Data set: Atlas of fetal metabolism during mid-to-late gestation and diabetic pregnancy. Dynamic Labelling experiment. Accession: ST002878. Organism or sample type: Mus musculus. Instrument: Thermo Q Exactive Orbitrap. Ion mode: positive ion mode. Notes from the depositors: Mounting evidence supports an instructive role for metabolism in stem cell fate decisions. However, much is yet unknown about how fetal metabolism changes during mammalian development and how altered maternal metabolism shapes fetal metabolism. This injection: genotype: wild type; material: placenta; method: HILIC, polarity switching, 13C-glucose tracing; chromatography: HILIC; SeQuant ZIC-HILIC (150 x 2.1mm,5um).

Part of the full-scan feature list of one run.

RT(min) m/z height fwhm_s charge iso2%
22.36 178.9556 7.9e3 299 - -
22.36 234.0884 4.7e3 40 - -
22.36 298.9219 4.1e3 351 - -
22.36 140.0815 3.5e3 59 - -
22.36 378.8858 2.4e3 26 - -
22.42 140.9711 4.5e4 131 - -
22.42 360.8628 9.9e3 456 - -
22.42 97.0762 4.7e3 118 - -
22.42 153.1018 4.3e3 375 - -
22.42 153.0655 4.3e3 315 - -
22.42 322.9038 4.0e3 23 - -
22.42 130.1588 3.2e3 16 - -
22.42 212.0504 2.6e3 20 - -
22.48 296.9250 6.0e4 416 - -
22.48 196.9665 2.6e4 388 - -
22.48 200.9499 9.2e3 121 - -
22.48 297.9247 8.4e3 144 - -
22.48 278.9271 8.4e3 151 - -
22.48 444.8452 8.4e3 43 - -
22.48 212.0712 3.7e3 23 - -
22.48 224.1269 3.2e3 39 - -
22.53 195.0873 2.4e4 392 - -
22.53 378.8734 1.5e4 463 - -
22.53 362.8964 1.4e4 79 - -
22.53 400.8552 1.1e4 43 - -
22.53 186.9114 7.4e3 36 - -
22.53 344.8857 6.0e3 19 - -
22.53 266.9136 5.9e3 49 - -
22.53 422.8376 5.5e3 23 - -
22.53 300.9089 5.0e3 69 - -
22.53 382.8437 4.5e3 20 - -
22.53 200.9380 3.6e3 43 - -
22.53 544.8040 3.3e3 33 - -
22.53 85.0400 3.3e3 33 - -
22.53 280.9347 3.3e3 16 - -
22.53 99.0806 2.8e3 23 - -
22.58 218.9480 4.4e4 141 - -
22.58 300.8963 1.8e4 36 - -
22.58 240.9296 1.3e4 26 - -
22.58 322.8779 9.5e3 23 - -
22.58 72.0449 6.8e3 237 - -
22.58 87.0556 6.4e3 171 - -
22.58 240.9425 6.0e3 33 - -
22.58 466.8265 5.3e3 30 - -
22.58 133.1009 4.3e3 490 - -
22.58 488.8082 4.1e3 23 - -
22.58 146.9252 3.2e3 39 - -
22.58 115.0865 2.8e3 16 - -
22.58 462.8553 2.8e3 23 - -
22.58 181.0855 2.6e3 23 - -
22.58 110.0965 2.6e3 20 - -
22.64 213.0938 2.9e4 33 - -
22.64 142.0052 1.3e4 171 - -
22.64 366.8678 9.8e3 26 - -
22.64 306.9010 7.1e3 50 - -
22.64 226.9037 6.2e3 81 - -
22.64 212.1170 5.0e3 29 - -
22.64 202.9333 4.4e3 16 - -
22.64 184.0963 2.9e3 26 - -
22.69 143.1063 1.0e4 422 - -
22.69 262.9117 6.4e3 36 - -
22.69 157.1219 5.6e3 348 - -
22.69 550.8097 5.1e3 19 - -
22.69 212.0599 4.7e3 23 - -
22.69 266.8960 4.2e3 16 - -
22.69 113.0960 3.8e3 46 - -
22.75 286.9271 2.0e4 54 - -
22.75 378.9037 9.6e3 50 - -
22.75 272.9140 6.9e3 63 - -
22.75 290.8830 6.8e3 30 - -
22.75 100.9791 6.4e3 60 - -
22.75 484.8933 5.9e3 57 - -
22.75 141.0655 5.3e3 371 - -
22.75 99.0442 4.8e3 381 - -
22.75 346.8934 4.8e3 13 - -
22.75 212.1292 4.6e3 53 - -
22.75 442.8437 3.8e3 13 - -
22.80 393.4422 7.4e3 13 - -
22.80 351.4514 6.4e3 20 - -
22.80 484.8392 6.2e3 26 - -
22.80 418.8699 5.9e3 13 - -
22.80 352.8983 5.6e3 16 - -
22.80 404.4334 5.3e3 16 - -
22.80 356.8543 5.0e3 23 - -
22.80 551.8108 4.8e3 13 - -
22.80 312.9064 4.2e3 16 - -
22.86 552.8087 8.4e4 17 - -
22.86 102.0551 7.0e4 86 - -
22.86 658.7723 4.2e4 17 - -
22.86 530.8266 3.9e4 17 - -
22.86 592.8265 3.0e4 20 - -
22.86 435.8538 2.6e4 20 - -
22.86 676.8090 2.5e4 23 - -
22.86 393.8628 2.2e4 13 - -
22.86 519.8372 1.6e4 23 - -
22.86 413.8588 1.5e4 13 - -
22.86 358.8912 9.5e3 17 - -
22.86 188.1751 8.6e3 96 - -
22.86 487.8388 7.2e3 13 - -
22.86 447.8476 7.1e3 17 - -
22.86 354.8939 7.1e3 13 - -
22.86 129.0908 6.0e3 278 - -
22.86 97.0399 5.6e3 141 - -
22.86 228.0057 5.2e3 39 - -
22.86 111.0441 5.2e3 541 - -
22.86 111.0917 4.2e3 89 - -
22.91 212.0862 3.7e4 33 - -
22.91 508.8449 3.5e4 20 - -
22.91 113.0597 1.1e4 174 - -
22.91 477.8447 1.1e4 13 - -
22.91 742.7545 1.0e4 13 - -
22.91 581.8359 9.1e3 13 - -
22.91 101.0711 5.9e3 105 - -
22.97 128.9479 4.4e4 27 - -
22.97 128.9468 2.1e4 24 - -
22.97 256.0580 1.6e4 41 - -
22.97 144.9926 1.6e4 90 - -
22.97 127.9694 1.0e4 20 - -
22.97 125.0595 6.7e3 106 - -
22.97 143.0812 6.5e3 325 - -
23.03 166.9745 8.2e4 24 - -
23.03 353.2055 8.1e4 14 - -
23.03 220.1324 8.0e4 14 - -
23.03 279.1579 7.8e4 14 1 -
23.03 163.0748 7.6e4 10 - -
23.03 161.0956 6.8e4 14 - -
23.03 199.1687 6.7e4 14 - -
23.03 400.2425 6.4e4 17 1 -
23.03 193.1331 4.7e4 17 - -
23.03 107.0703 4.7e4 14 - -
23.03 218.9480 4.6e4 14 - -
23.03 313.1744 4.1e4 17 - -
23.03 111.1169 3.7e4 14 - -
23.03 151.0961 3.5e4 14 - -
23.03 296.9250 3.1e4 14 - -
23.03 283.1642 3.0e4 14 - -
23.03 335.1951 3.0e4 14 - -
23.03 375.1873 2.9e4 14 - -
23.03 415.2096 2.9e4 10 - -
23.03 212.1638 2.8e4 10 - -
23.03 177.0541 2.7e4 14 - -
23.03 327.0066 2.7e4 14 - -
23.03 274.9429 2.6e4 17 - -
23.03 315.2517 2.5e4 10 - -
23.03 177.1269 2.4e4 17 - -
23.03 249.1842 2.4e4 14 - -
23.03 123.0803 2.4e4 17 - -
23.03 200.1639 2.4e4 14 - -
23.03 227.1998 2.4e4 14 - -
23.03 301.1396 2.3e4 10 - -
23.03 329.0036 2.3e4 14 - -
23.03 370.2323 2.2e4 14 - -
23.03 111.0805 1.6e4 112 - -
23.03 219.9822 1.6e4 14 - -
23.03 243.1481 1.5e4 17 - -
23.03 141.0906 1.5e4 372 - -
23.03 135.1164 1.5e4 20 - -
23.03 191.1636 1.5e4 17 - -
23.03 121.1011 1.3e4 20 - -
23.03 139.1113 1.3e4 33 - -
23.03 171.1374 1.3e4 17 - -
23.03 335.1560 1.2e4 20 - -
23.03 164.9295 1.2e4 30 - -
23.03 151.1114 1.1e4 273 - -
23.03 186.1483 1.1e4 17 - -
23.03 195.1374 1.1e4 27 - -
23.03 112.0758 1.1e4 183 - -
23.03 137.1320 1.1e4 30 - -
23.03 153.1270 1.0e4 27 - -
23.03 97.0649 9.8e3 30 - -
23.03 115.0753 9.7e3 161 - -
23.03 212.1260 9.6e3 76 - -
23.03 169.1219 9.2e3 27 - -
23.03 158.1172 8.9e3 24 - -
23.03 81.0702 8.4e3 79 - -
23.03 157.0856 8.2e3 20 - -
23.03 235.1686 8.1e3 70 - -
23.03 185.1531 8.1e3 17 - -
23.03 143.9844 7.7e3 27 - -
23.03 138.0658 6.7e3 130 - -
23.03 244.1323 6.7e3 17 - -
23.03 198.1120 6.7e3 27 - -
23.03 83.0859 6.4e3 30 - -
23.03 127.0864 6.3e3 511 - -
23.03 126.0548 5.6e3 60 - -
23.03 124.1120 5.1e3 27 - -
23.08 158.1535 7.7e4 17 - -
23.08 238.1792 7.1e4 14 - -
23.08 250.1767 7.1e4 14 - -
23.08 144.9817 6.9e4 30 - -
23.08 173.1167 6.1e4 17 - -
23.08 117.0698 5.2e4 14 - -
23.08 211.1686 4.8e4 14 - -
23.08 194.1146 4.6e4 17 - -
23.08 193.1581 4.0e4 14 - -
23.08 170.1170 3.9e4 14 - -
23.08 153.0905 3.8e4 14 - -
23.08 335.1237 3.6e4 10 - -
23.08 272.2574 3.5e4 14 - -
23.08 280.2624 3.4e4 10 - -
